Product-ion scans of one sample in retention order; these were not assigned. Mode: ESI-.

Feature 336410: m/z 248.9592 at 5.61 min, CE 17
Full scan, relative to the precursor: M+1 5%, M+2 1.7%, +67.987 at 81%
strong (>30%): 112.9830
medium (5-30%): 167.0211 185.0763 206.0840
weak (<5%): 113.9856 138.0641

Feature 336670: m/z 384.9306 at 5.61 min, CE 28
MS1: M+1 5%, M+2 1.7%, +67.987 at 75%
strong (>30%): 112.9832

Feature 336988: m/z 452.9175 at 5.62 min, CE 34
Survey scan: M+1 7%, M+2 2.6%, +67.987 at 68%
strong (>30%): 112.9832
weak (<5%): 113.9864

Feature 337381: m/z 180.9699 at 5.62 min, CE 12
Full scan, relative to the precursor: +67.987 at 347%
strong (>30%): 115.0363 119.0330 120.0035 124.0071 153.0134 166.0239

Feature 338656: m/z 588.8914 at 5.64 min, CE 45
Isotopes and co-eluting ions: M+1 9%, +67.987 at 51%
strong (>30%): 112.9832
weak (<5%): 113.9866 180.9691

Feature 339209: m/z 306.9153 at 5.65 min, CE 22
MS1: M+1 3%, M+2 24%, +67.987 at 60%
strong (>30%): 102.9544 104.9513
medium (5-30%): 112.9834 173.0007
weak (<5%): 129.0149 172.9224 176.9891 177.0111 192.9810 205.9691 226.9868 229.0544 233.9976 248.9947 266.9331 267.0070 280.1768

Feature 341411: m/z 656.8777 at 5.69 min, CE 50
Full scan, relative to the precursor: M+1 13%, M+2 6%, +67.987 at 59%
strong (>30%): 112.9832
weak (<5%): 113.9855 180.9687 604.3171

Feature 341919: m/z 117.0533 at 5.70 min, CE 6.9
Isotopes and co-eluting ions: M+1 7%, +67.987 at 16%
strong (>30%): 117.0521
medium (5-30%): 117.3026
weak (<5%): 117.0770

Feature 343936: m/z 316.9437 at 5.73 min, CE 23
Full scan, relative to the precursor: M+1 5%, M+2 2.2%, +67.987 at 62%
strong (>30%): 112.9828
weak (<5%): 113.9856 114.9885 298.9696

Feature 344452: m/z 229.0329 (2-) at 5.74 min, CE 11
strong (>30%): 119.0482 149.0750 189.0528 229.0333
medium (5-30%): 103.0537 120.0493 142.9466 149.5749 164.0706 177.0893 184.0010 199.0040 200.0112 202.1343 204.0347 209.0135 227.0354 231.1143 255.0645 271.0620 378.1037
weak (<5%): 215.0716

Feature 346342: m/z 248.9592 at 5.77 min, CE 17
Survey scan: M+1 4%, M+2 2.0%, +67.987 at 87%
strong (>30%): 112.9827
medium (5-30%): 113.9856 181.1030
weak (<5%): 228.9860

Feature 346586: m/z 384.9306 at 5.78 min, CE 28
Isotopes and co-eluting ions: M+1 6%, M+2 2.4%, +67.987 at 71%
strong (>30%): 112.9830
weak (<5%): 113.9888

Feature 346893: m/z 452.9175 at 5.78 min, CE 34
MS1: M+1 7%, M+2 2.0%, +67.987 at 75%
strong (>30%): 112.9834
weak (<5%): 113.9866

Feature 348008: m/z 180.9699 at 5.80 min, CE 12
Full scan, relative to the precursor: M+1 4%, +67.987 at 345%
strong (>30%): 112.9827 115.9944 137.0210 161.9837

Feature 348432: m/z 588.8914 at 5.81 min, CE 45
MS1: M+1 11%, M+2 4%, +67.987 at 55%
strong (>30%): 112.9834
medium (5-30%): 113.9860
weak (<5%): 119.0117 148.9825 168.9849 180.9682 200.9726 300.9965 406.0143 518.3137

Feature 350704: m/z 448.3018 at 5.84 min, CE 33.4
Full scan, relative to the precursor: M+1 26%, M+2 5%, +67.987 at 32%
strong (>30%): 448.3015
medium (5-30%): 111.0529 120.0187 168.9889 176.9796 200.1343 264.9973 272.9755 285.0341 287.3573 340.9773 386.3031 389.0129 402.2973 404.3177 430.2860 430.9708
weak (<5%): 221.0046 339.9878 370.9871 404.2763 405.3130

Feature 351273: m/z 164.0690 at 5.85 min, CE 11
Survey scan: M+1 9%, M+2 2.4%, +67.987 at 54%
strong (>30%): 103.0513 118.0623 147.0428 148.0456 164.0660

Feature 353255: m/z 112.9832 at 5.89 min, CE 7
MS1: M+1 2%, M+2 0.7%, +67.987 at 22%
strong (>30%): 112.9843

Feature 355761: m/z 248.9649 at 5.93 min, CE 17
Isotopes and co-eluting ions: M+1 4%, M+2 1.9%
strong (>30%): 248.9676
medium (5-30%): 112.9827
weak (<5%): 113.9893 147.0048 164.9799 166.0597 166.0775 179.0797 182.0790 231.0001

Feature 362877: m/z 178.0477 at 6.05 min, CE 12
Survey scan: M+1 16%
strong (>30%): 134.0588 178.0478
medium (5-30%): 133.0144 134.0434 135.0611 159.0018
weak (<5%): 106.9261 151.0813

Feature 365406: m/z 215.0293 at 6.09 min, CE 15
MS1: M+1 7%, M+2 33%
strong (>30%): 101.0205 119.0128 119.0329 142.8925 147.9817 199.0580
medium (5-30%): 108.0497 109.0695 129.0278 141.0273

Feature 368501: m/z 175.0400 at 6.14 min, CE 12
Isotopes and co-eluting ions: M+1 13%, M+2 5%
strong (>30%): 175.0408
medium (5-30%): 101.0043 102.0062 119.0140 145.0280 160.0133
weak (<5%): 103.0193 120.0152 121.0050 128.0291 128.9875 134.0559 160.0485

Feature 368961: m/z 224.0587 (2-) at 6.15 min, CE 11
strong (>30%): 224.0583 351.1586
medium (5-30%): 121.0626 180.0084 225.5683 225.9452 352.0974 352.1604
weak (<5%): 112.0570 115.0397 125.0329 130.0509 179.0098 181.0719 196.0345 207.0349 335.0938 335.1270 351.0958 351.1229 353.1198 353.1728

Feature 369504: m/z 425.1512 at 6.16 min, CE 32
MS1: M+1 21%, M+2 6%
strong (>30%): 116.0328 116.0474 203.0797 245.0882
medium (5-30%): 201.0973 204.0812 246.0919
weak (<5%): 105.0241 119.0071 130.0622 157.0278 159.0896 186.0518 201.0614 207.1253 247.0624 255.2298 274.9918 341.9618 366.9736 367.1015 370.2364

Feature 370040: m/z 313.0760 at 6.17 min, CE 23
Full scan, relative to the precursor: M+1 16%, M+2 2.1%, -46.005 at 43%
strong (>30%): 116.0326 116.0498 203.0784 204.0817 245.0897 267.0742
medium (5-30%): 109.0275 112.9804 116.9907 117.0129 117.0505 125.9943 130.0424 158.0417 160.0926 176.8918 211.0583 216.9865 219.0012 224.0079 224.9467 230.0608

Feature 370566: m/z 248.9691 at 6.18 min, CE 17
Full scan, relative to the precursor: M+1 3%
strong (>30%): 248.9688
medium (5-30%): 152.9946
weak (<5%): 116.9929 134.0031 146.0591 161.0505 191.0343 194.0785 206.0423 207.0875 207.9481

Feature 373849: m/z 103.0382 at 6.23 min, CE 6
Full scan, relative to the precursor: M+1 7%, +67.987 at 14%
strong (>30%): 103.0371

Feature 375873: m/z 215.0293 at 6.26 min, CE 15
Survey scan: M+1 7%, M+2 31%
strong (>30%): 129.0339
medium (5-30%): 115.0020 117.0279 119.0140 119.0326 130.0373 188.0566 202.0233
weak (<5%): 113.9187

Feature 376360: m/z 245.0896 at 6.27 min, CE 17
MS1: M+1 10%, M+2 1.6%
strong (>30%): 184.9981 203.0790
medium (5-30%): 107.0104 108.9879 116.0319 116.0440 123.0396 130.0384 130.0622 132.9812 172.0535 175.0396 175.0534 178.9907 200.0850 201.0417 202.9918 230.0462
weak (<5%): 142.1193 189.9055 203.1134

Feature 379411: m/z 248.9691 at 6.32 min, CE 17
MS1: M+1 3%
strong (>30%): 248.9681
weak (<5%): 106.0014 109.0295 116.0719 116.9855 119.0101 122.0375 124.9901 154.0056 154.9838 171.0957 176.0456 177.0863 182.9867 201.9976 203.9502 204.0148 217.9827 221.0416 222.8887 230.0302 230.9902

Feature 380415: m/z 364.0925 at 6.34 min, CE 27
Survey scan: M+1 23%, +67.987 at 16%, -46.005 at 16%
strong (>30%): 113.0218 157.0284 187.0383
medium (5-30%): 101.0222 103.0181 114.0235 115.0180 125.0221 126.0215 127.0179 144.0324 145.0286 156.0313 169.0287 186.0417 217.0488 246.0620 247.0591 277.0693 307.0800
weak (<5%): 205.0486 306.0827

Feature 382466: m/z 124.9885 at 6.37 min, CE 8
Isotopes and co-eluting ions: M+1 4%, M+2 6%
strong (>30%): 124.9886 125.0222

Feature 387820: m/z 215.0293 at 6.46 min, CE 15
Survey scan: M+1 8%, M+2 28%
strong (>30%): 101.0234 119.0142 143.0702 166.9896 171.1460
medium (5-30%): 159.8635

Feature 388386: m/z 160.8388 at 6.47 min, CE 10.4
strong (>30%): 118.0277 160.8381
medium (5-30%): 108.0320 129.9911

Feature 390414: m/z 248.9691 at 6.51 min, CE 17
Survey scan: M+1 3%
strong (>30%): 248.9685
weak (<5%): 108.0283 108.9895 119.0358 167.0121 179.0145 183.0192 188.0806 191.0288 191.9926

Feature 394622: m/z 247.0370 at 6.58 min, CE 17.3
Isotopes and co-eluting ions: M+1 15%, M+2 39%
strong (>30%): 101.0060 107.0464 119.0138 121.0050 125.0018 126.8656 131.0295 141.8591 144.1063 148.0325 161.0211 164.9755 175.0399 176.9891 180.0643 181.9997 188.9939 198.9975 205.0232 212.9636 228.0052 228.9845

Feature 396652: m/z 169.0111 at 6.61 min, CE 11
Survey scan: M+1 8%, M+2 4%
strong (>30%): 125.0217
medium (5-30%): 124.0118 126.0241 132.8648 134.8621 136.8598 169.0124
weak (<5%): 111.0016 127.0304 130.0622

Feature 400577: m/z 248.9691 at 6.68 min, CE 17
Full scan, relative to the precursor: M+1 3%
strong (>30%): 248.9690
weak (<5%): 101.0186 133.0329 137.0309 146.0182 151.0706 160.0399 162.0901 178.0449 178.1352 179.1730 191.9879 192.0360 210.9814 214.0476

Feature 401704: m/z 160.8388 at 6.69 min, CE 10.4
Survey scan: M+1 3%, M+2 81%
strong (>30%): 118.0262 160.8387
medium (5-30%): 100.0460 103.0017 118.9227 119.0328 130.0423

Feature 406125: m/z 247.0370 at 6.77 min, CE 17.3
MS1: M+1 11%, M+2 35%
strong (>30%): 116.9915 145.0273 149.0423 203.0412
medium (5-30%): 160.8402 175.0388 192.0312 203.0139 204.9709 207.0198 216.0438 228.9965

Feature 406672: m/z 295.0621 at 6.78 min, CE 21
strong (>30%): 111.0056
medium (5-30%): 112.0103 113.0123
weak (<5%): 101.0025 102.0521 106.0362 119.0163 120.9750 131.0851 154.9985 161.0032 175.8470 178.8547 183.0074 184.0116 189.1246 194.0876 216.0079 229.1915 243.8739 246.9882

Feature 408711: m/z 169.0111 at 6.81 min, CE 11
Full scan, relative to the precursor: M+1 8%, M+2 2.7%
strong (>30%): 125.0222 169.0101
medium (5-30%): 104.9935 124.0150 127.0264 132.8648 134.8617
weak (<5%): 102.0304 111.0054 126.0370 134.8347 136.8597

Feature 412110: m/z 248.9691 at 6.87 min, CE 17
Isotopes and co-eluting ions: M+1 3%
strong (>30%): 248.9686
weak (<5%): 119.0139 137.0231 154.0109 162.0119 163.0004 163.0357 166.0506 222.9937 228.9896

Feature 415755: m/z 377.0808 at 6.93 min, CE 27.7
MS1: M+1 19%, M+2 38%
strong (>30%): 101.0219 113.0225 119.0323 171.9762 313.0032 338.0161 341.1030
medium (5-30%): 114.0153 117.0053 135.0207 143.0299 145.0145 152.8244 156.0607 162.0463 214.9919 236.0158 254.0257 256.9978 328.9840 341.4083 343.1024

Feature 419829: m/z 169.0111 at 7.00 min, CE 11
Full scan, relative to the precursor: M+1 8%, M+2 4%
strong (>30%): 125.0216
medium (5-30%): 107.0085 108.0212 124.0110 126.0240 131.0786 132.8636 134.8580 151.0057 169.0109
weak (<5%): 152.9962

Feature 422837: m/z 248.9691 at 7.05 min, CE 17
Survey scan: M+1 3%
strong (>30%): 248.9678
weak (<5%): 114.9956 115.0177 119.0138 125.0872 135.0410 144.9937 163.0283 163.0491 193.0025 196.0648 216.0495 230.9822

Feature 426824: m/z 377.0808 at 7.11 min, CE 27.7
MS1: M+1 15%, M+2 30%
strong (>30%): 113.0225 118.0547 119.0328 123.0088 139.0758 144.0349 161.0412 190.9859 201.0071 215.0265 230.9790 325.0194 328.9651 357.0769
medium (5-30%): 101.0095 113.0022 158.0636 166.9762 188.0378 214.0065 279.9797 284.3551

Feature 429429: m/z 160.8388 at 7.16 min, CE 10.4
strong (>30%): 118.0278 160.8383
medium (5-30%): 119.0326 132.9852 135.0460 147.0428

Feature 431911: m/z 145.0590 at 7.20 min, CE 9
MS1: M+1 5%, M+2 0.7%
strong (>30%): 109.0363 127.0475 128.0326 145.0585
medium (5-30%): 129.0372

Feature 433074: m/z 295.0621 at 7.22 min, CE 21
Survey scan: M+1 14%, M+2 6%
strong (>30%): 111.0060 237.0867
medium (5-30%): 112.0090
weak (<5%): 225.0364 238.0866 239.0854 273.2794

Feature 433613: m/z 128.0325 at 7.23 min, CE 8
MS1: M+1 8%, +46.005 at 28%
strong (>30%): 128.0317 128.0454

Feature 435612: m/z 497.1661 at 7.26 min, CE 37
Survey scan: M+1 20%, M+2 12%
strong (>30%): 237.0874
medium (5-30%): 238.0914
weak (<5%): 239.0833

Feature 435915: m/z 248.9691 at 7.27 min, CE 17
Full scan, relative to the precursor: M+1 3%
strong (>30%): 248.9686
medium (5-30%): 237.0860
weak (<5%): 107.9813 128.0646 163.0400 185.0084 228.9596

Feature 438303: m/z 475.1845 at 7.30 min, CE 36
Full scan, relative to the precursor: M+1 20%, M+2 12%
strong (>30%): 237.0877
medium (5-30%): 238.0913
weak (<5%): 239.0847

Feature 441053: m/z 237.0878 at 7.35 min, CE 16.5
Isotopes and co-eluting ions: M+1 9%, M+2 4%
strong (>30%): 237.0890
weak (<5%): 106.9778 163.0258 193.0607 207.0758 208.0762 209.0736

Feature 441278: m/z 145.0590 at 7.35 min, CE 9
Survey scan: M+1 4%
strong (>30%): 100.0564 109.0368 127.0476 145.0582

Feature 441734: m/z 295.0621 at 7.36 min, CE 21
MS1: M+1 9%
strong (>30%): 111.0060
medium (5-30%): 112.0094 237.0873
weak (<5%): 118.9763 119.0135 129.0112 184.9801 237.1249

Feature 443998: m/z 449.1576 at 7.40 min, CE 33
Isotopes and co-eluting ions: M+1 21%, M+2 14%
strong (>30%): 237.0874
medium (5-30%): 238.0897
weak (<5%): 106.9784 239.0873

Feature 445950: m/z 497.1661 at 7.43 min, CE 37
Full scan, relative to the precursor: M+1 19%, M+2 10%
strong (>30%): 237.0879
medium (5-30%): 238.0911
weak (<5%): 239.0840

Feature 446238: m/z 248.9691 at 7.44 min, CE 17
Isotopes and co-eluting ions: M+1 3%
strong (>30%): 248.9682
weak (<5%): 107.9700 145.0608 162.0148 178.0097 232.0541

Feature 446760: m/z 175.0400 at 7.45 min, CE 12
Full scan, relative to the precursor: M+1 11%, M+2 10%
strong (>30%): 175.0402
medium (5-30%): 101.0050 102.0550 119.0140 156.9406
weak (<5%): 104.9990 114.9991 117.0355 133.0294 134.9729 135.0329 143.0132 145.0147 145.0357 157.0160

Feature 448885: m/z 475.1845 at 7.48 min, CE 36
strong (>30%): 237.0879
medium (5-30%): 238.0914
weak (<5%): 239.0869

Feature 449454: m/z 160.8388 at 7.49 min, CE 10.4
strong (>30%): 101.0206 116.9260 118.0266 160.8369
medium (5-30%): 104.0321 115.0849 119.0297

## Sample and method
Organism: Homo sapiens
Instrument: Agilent 6550 QTOF
Clinical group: unexplained infertility
Material: follicular fluid
Method: HILIC negative mode
Sample: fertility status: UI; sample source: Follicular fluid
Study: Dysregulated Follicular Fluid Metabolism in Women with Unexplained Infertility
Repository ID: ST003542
